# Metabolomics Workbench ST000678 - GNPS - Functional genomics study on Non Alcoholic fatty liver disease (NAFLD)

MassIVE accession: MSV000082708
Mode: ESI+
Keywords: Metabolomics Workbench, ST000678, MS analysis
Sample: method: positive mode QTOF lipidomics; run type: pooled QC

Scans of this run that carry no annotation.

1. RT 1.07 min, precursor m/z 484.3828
88.1132	45
89.0608	32
133.0861	52
177.1113	28
327.2014	114
467.3581	290
484.3804	999

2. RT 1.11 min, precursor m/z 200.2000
54.9897	33
88.0759	36
98.9757	733
102.0939	36
140.0029	162
158.9963	86
159.0322	79
200.2000	999

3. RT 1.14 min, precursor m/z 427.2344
59.0631	170
88.1129	14
119.0858	7
262.9739	26
273.0383	19
315.1769	30
329.1131	54
344.9868	16
346.2568	12
385.1714	67
410.2322	14
427.2372	999

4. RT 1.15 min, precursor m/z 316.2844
212.2343	44
235.2424	55
245.2258	135
253.2526	50
263.2368	198
281.2454	999
299.2041	54
299.2579	453
316.2825	155

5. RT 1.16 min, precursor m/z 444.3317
89.0619	27
121.0634	47
133.0867	53
165.0914	53
209.1166	35
233.1891	44
277.2160	74
299.1602	25
315.1787	361
399.2491	59
427.3073	586
444.3282	999

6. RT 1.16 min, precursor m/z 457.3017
59.0632	195
88.1091	15
88.1159	13
133.0639	12
135.0871	14
156.1414	25
161.1339	59
291.1050	10
337.1859	15
337.2033	13
397.1734	40
397.2073	8
397.2354	20
398.2079	12
399.2515	79
423.2352	8
440.2722	25
457.3045	999

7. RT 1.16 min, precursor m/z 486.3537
71.0606	15
88.1137	270
119.0813	14
149.0259	24
328.1981	29
383.1159	273
399.2433	22
399.2696	19
441.2160	23
441.2384	27
451.1750	28
469.1842	355
469.3164	19
469.3597	59
486.3558	999

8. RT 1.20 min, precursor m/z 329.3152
98.9830	85
250.9926	44
252.9970	46
268.2620	999
329.3190	670

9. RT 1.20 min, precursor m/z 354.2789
88.1127	523
102.0930	52
103.0737	41
119.0865	32
133.0666	51
151.1004	45
159.1180	28
175.1316	39
179.1198	30
195.1218	31
196.1241	31
210.1195	43
252.1762	88
253.1561	35
312.1786	39
337.1516	54
337.1742	34
337.1905	27
337.2357	41
337.2846	363
337.3292	41
354.2784	999

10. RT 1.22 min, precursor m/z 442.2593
59.0641	132
119.0832	69
135.0815	70
207.1012	73
263.1305	188
397.2014	999
425.3001	44
425.3463	171
442.2583	665

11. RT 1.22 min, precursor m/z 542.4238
247.2248	54
264.2553	45
337.0252	39
371.2312	146
525.1779	939
525.4042	79
542.4217	999

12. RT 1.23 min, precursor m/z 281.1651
123.0334	49
149.0222	559
150.0254	848
151.0285	999
205.0848	41
206.0951	49
207.0906	213
263.2402	40
281.1637	266

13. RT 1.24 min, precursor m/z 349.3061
59.0618	478
71.0614	89
145.0665	54
149.0261	41
240.2483	35
296.9142	77
307.9660	29
313.1558	59
314.2877	148
331.2657	81
349.3063	999

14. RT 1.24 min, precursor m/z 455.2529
59.0625	443
119.0883	35
133.0892	22
395.1058	20
411.1560	21
414.2585	21
420.2973	37
420.3276	41
438.3531	106
455.2570	999

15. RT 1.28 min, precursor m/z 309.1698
89.0609	93
90.0636	63
133.0642	291
151.0970	316
152.1019	186
159.1150	42
231.1024	239
249.1113	158
256.2090	53
292.2547	999

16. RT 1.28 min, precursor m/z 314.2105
72.0810	49
90.0919	41
91.0530	52
119.0840	999
149.0243	101
150.0259	53
172.1663	41
205.0838	44
249.1639	141
261.1651	78
269.2642	124
279.1753	195
279.2314	133
297.2416	155

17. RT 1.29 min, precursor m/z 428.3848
59.0628	250
88.1134	34
102.1278	11
119.0834	19
133.0641	30
249.1093	14
356.3263	22
368.0325	15
383.1957	11
392.3103	19
393.3383	23
411.1988	31
428.3846	999

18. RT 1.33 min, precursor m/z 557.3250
57.0712	34
59.0635	60
89.0633	63
133.0900	40
143.1192	60
157.1561	38
185.1897	53
201.1854	79
202.1865	86
235.1620	90
273.2461	52
279.1012	58
279.1357	53
301.1354	71
317.1255	40
371.2255	84
372.2390	44
464.3622	68
540.1888	105
540.3968	182
540.4225	554
557.3253	999

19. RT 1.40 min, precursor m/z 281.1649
121.0268	47
149.0224	541
150.0271	828
151.0276	999
206.0890	77
207.0911	168
281.1645	267

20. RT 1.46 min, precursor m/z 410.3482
71.0891	36
89.0609	143
132.1355	53
133.0790	51
133.0894	73
151.0956	53
177.1158	43
239.1456	528
267.1579	150
268.1713	118
309.1895	45
350.1753	52
350.3102	40
375.2940	79
393.3198	779
410.3432	999

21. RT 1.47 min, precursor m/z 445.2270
59.0639	999
105.0311	96
117.0623	353
194.1192	422
224.1158	70
267.1604	980
267.1761	229
314.3407	165
324.9437	757
325.1304	673
325.2160	505
327.1789	169
341.0177	86
349.1574	174
385.1867	320
385.2426	458
400.2909	373
404.2015	281
410.2897	189
428.2021	290
428.3066	483

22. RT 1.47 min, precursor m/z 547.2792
59.0625	85
119.0856	133
133.0848	68
184.0721	142
185.0801	58
269.2124	39
279.1189	36
291.2328	48
292.2320	66
380.2804	36
383.1513	72
403.2352	50
404.2322	141
427.1745	57
529.3429	42
530.3770	893
547.2755	999

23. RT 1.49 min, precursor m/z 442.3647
59.0616	999
85.1022	48
88.1115	346
102.1308	87
147.1181	63
217.1949	76
240.2310	107
241.2328	80
295.0991	89
301.1354	89
327.2780	155
327.3002	140
397.1867	68
397.2049	274
407.2620	208
407.3313	104
424.3506	142
425.2568	106

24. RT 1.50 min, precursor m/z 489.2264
105.0712	236
119.0499	49
119.0844	76
120.0869	53
122.0717	46
229.0861	42
249.1172	126
281.1365	46
357.2872	52
369.1616	93
369.1874	80
383.1423	54
392.3452	75
392.3679	144
415.2031	63
416.2176	169
429.0884	57
429.1484	86
429.2639	100
471.3669	60
472.2774	192
489.2283	999

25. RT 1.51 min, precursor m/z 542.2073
147.1149	12
161.9948	12
213.1619	15
223.0488	24
241.0634	24
243.1702	13
271.2032	31
279.1124	23
283.2571	31
297.1191	23
297.1652	37
326.0172	14
335.1711	37
336.0459	15
353.1921	40
354.0478	12
430.0872	27
440.1134	11
486.1422	103
486.1630	45
507.3226	11
542.2065	999

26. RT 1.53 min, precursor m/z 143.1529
59.0624	142
60.0456	7
60.0506	10
71.0654	7
82.9972	12
84.0808	60
101.1094	130
102.0929	54
102.1061	9
125.1095	16
143.1541	999

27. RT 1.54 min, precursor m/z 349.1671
59.0629	34
71.0620	93
144.9300	32
223.0953	118
240.2399	27
247.9564	83
267.1653	505
286.8977	75
289.1446	60
289.1570	30
289.1660	135
296.9111	114
307.9633	46
308.1886	162
314.2605	31
314.2855	31
331.9471	64
332.1889	32
332.2841	144
349.1654	999

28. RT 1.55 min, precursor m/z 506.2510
105.0702	192
119.0467	82
203.1007	76
228.2710	95
249.1112	202
365.2719	51
369.1637	169
383.1411	53
471.3012	58
489.2294	999
506.2545	228

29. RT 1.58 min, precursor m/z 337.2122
59.0628	999
279.0957	55
337.2111	547

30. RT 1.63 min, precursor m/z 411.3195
59.0627	378
133.0973	33
133.1405	44
190.0545	40
293.1821	247
322.2444	35
328.1787	17
329.1789	227
351.2224	36
353.1892	54
353.2133	163
411.3204	999

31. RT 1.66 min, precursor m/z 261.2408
57.0394	58
83.0040	139
89.0612	108
98.9752	999
99.9800	306
139.9992	136
140.9967	68
141.0081	45
141.0349	45
143.0568	46
147.1191	93
158.9982	193
159.0330	337
160.0018	790
160.0165	145
160.0368	290
178.0663	102
201.0651	317
219.9894	170
220.0595	227
243.1023	179

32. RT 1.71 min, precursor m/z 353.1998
74.0989	68
127.0860	40
203.1445	52
293.1801	999
294.1893	73
336.3267	254

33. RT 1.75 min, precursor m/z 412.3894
59.0618	375
83.0856	19
88.1123	25
157.1022	23
293.1751	158
352.2204	51
352.3232	17
353.2086	34
412.3887	999

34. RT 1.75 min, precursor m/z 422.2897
109.0998	199
127.1114	999
149.0211	517
149.0399	81
229.1437	63
279.1646	79
351.3066	42
362.1561	42
363.1920	84
405.2619	533
405.3541	45

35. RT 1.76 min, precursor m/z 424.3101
89.0602	145
133.0848	229
149.0227	138
177.1113	68
239.1482	999
407.2785	94
407.3368	548

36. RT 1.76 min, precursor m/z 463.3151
59.0627	178
128.9539	9
175.0128	21
185.1228	17
301.1350	49
301.2023	14
342.0125	22
383.3076	16
390.1670	32
403.1596	65
428.3048	59
446.1935	26
446.2204	9
446.2412	9
446.3710	17
463.3135	999

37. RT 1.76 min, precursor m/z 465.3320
59.0629	273
220.1198	30
235.1483	85
301.1324	13
301.1519	12
313.1274	19
331.1497	68
364.1968	13
405.3023	24
420.9900	12
465.3315	999

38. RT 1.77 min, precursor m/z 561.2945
59.0635	40
97.0769	16
283.2201	51
397.1362	16
397.1664	32
501.1119	27
501.1799	36
502.2390	18
505.1485	27
544.3869	85
561.2988	999

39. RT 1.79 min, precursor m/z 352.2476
59.0654	44
74.0967	653
92.0266	33
95.0832	66
164.1015	29
194.1181	47
210.1051	74
269.1459	130
279.0920	76
279.1547	38
293.1699	155
308.1913	60
317.2941	111
334.2231	62
334.3061	83
335.1887	145
335.2880	363
352.2454	999

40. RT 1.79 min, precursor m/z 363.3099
59.0640	45
89.0581	168
89.0665	149
107.0734	94
133.0849	221
149.0270	119
151.1107	120
177.1116	113
195.1236	977
195.1494	109
242.9504	162
251.0477	431
270.2993	128
281.1786	361
303.1615	68
310.2389	69
322.2005	70
328.2314	118
328.2519	94
363.3070	999

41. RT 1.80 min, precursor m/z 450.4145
59.0618	115
88.1126	699
127.1116	73
283.1774	51
307.1136	147
369.3043	59
377.0983	45
409.1782	62
415.3130	117
433.1359	95
433.1545	72
433.1976	32
433.2422	159
433.2636	239
433.3357	143
450.4119	999

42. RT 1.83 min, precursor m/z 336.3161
89.0605	231
133.0852	88
151.0960	999
301.2910	74
319.2859	705
336.3195	958

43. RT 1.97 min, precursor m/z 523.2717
59.0623	999
104.1119	298
125.0022	93
184.0778	340
185.0782	114
337.3238	77
394.3437	622
463.2997	180
505.3584	282

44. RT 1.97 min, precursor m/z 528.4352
89.0618	28
133.0860	38
134.0892	20
135.0895	17
177.1115	16
178.1122	13
179.1140	8
285.1871	12
327.1996	75
328.2046	142
329.2068	163
511.2054	7
511.3850	19
511.4162	69
528.4337	999

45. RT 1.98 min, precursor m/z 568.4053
184.0708	116
492.3488	61
510.3522	999

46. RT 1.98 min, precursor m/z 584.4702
57.0724	6
89.0604	10
104.1050	16
107.0712	6
133.0880	9
177.1127	12
185.1872	8
229.2150	74
273.2311	14
289.2717	6
301.1429	10
302.1406	10
302.1480	16
317.2638	20
371.2311	11
375.3123	22
433.3655	12
567.4123	7
567.4543	125
567.4859	18
584.4735	999

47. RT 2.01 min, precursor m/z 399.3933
59.0638	58
250.0859	47
256.9579	46
299.1499	41
299.1721	72
301.2889	164
317.1165	245
319.3021	283
336.3258	999
338.9635	213
363.3121	52
381.3182	100
382.3349	48
399.3925	301

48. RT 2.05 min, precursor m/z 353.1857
81.0715	31
83.0503	56
95.0865	40
109.1012	25
147.0792	27
147.1192	26
270.1111	27
300.2713	35
301.2932	43
319.3056	71
335.3012	38
336.2994	621
353.1875	999

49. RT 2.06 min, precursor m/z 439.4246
88.1136	99
89.0609	157
133.0856	269
134.0883	90
177.1120	63
239.1482	999
240.1514	778
319.1956	65
421.3578	44
422.3555	863

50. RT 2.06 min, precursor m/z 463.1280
59.0628	213
149.0507	109
207.0217	128
207.0342	96
223.0626	564
265.0198	48
281.0519	999
297.0800	243
297.0999	128
342.0159	110
355.0679	168
359.1795	281
371.1061	400
427.2380	122
429.0873	92
445.3712	63
446.1236	94
446.2891	156
463.1234	96

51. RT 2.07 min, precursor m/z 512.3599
89.0615	12
104.1104	15
133.0852	27
177.1133	25
184.0720	82
185.0739	35
186.0793	24
226.1863	12
238.1800	77
327.2018	79
434.2845	10
455.1311	32
456.1076	18
456.1432	69
471.2920	27
476.4141	14
494.3379	50
494.3613	35
494.4177	135
495.3929	68
495.4165	16
512.3630	999

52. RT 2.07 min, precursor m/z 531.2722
119.0855	446
133.0645	93
235.1485	25
243.1002	21
263.1279	48
307.1172	43
397.2025	91
411.1817	75
531.2742	999

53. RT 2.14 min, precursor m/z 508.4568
88.1143	375
147.0221	43
148.0260	40
176.0093	47
321.0213	47
322.0343	131
323.0349	141
378.0952	403
379.0950	582
434.1573	119
435.1587	374
491.2227	999
491.2834	68
508.4602	962

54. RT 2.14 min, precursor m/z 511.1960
104.1098	18
184.0730	102
185.0744	28
453.6958	12
455.1347	291
493.3405	43
493.3645	19
494.2488	26
511.1991	999

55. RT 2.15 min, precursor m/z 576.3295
88.1133	61
119.0856	167
133.0640	36
263.1284	71
307.1176	27
397.2033	78
411.1805	33
531.2737	516
576.3301	999

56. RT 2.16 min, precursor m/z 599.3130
69.0466	65
119.0849	101
133.0649	31
219.1750	31
263.1317	25
397.2009	53
531.2761	591
582.2225	39
582.2834	35
599.3135	999

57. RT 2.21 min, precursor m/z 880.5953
119.0855	46
333.2985	49
350.3259	102
397.2002	67
531.2715	999
548.3002	460
880.5909	393

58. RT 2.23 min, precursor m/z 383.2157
83.0488	60
109.1058	42
119.0850	332
142.0760	43
147.0783	51
201.1333	85
211.0512	130
215.0860	65
301.1398	999
301.2087	601
323.1927	72
327.1282	65
327.1496	61
365.3329	51

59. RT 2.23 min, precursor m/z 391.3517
59.0624	97
149.0233	999
167.0342	156
279.1588	113
391.3565	252

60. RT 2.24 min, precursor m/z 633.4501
355.2840	50
377.1952	23
573.3471	89
573.4147	484
633.4533	999

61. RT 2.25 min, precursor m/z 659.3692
87.0550	101
129.1020	999
129.1323	76
133.0914	51
459.2738	63
460.2883	127
539.1522	69
539.2259	51
599.2642	54
601.3322	54
641.1517	75
641.3786	125
642.3674	75

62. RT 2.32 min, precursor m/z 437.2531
217.0530	48
261.0446	76
295.1947	999
336.2234	97
355.2195	164
377.1269	247
377.1971	837

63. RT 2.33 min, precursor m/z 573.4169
217.0525	15
261.0425	74
295.1125	31
295.1561	9
295.1913	13
295.2859	13
317.1822	32
453.1601	11
453.1871	192
513.1111	9
513.1441	35
517.3090	23
555.3538	24
573.4175	999
